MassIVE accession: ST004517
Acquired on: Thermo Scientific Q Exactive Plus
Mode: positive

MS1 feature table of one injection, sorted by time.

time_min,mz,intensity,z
0.69,93.043,8.3e5,-
0.69,171.098,8.2e5,-
0.69,114.022,8.2e5,-
0.69,274.139,8.1e5,-
0.69,267.928,7.9e5,-
0.69,98.975,7.6e5,-
0.69,105.963,6.9e5,-
0.69,512.885,6.1e5,-
0.69,306.956,5.3e5,-
0.69,137.024,4.7e5,-
0.70,204.134,3.1e6,-
0.70,218.150,1.3e6,-
0.70,102.571,1.1e6,-
0.70,276.191,1.1e6,-
0.70,192.976,1.1e6,-
0.70,112.112,7.7e5,-
0.71,148.110,4.5e6,-
0.71,121.068,4.0e6,-
0.71,123.078,3.7e6,-
0.71,128.070,3.0e6,-
0.71,276.155,2.6e6,-
0.71,214.060,2.4e6,-
0.71,114.060,1.9e6,-
0.71,138.581,1.9e6,-
0.71,212.103,1.9e6,-
0.71,161.128,1.7e6,-
0.71,258.181,1.5e6,-
0.71,112.076,1.5e6,-
0.71,120.060,1.4e6,-
0.71,108.073,1.4e6,-
0.71,342.139,1.4e6,-
0.71,306.202,1.3e6,-
0.71,241.129,1.2e6,-
0.71,471.218,1.2e6,-
0.71,97.028,1.2e6,-
0.71,160.084,1.1e6,-
0.71,131.573,9.6e5,-
0.71,102.091,7.1e5,-
0.72,193.089,2.8e6,-
0.72,227.115,2.6e6,-
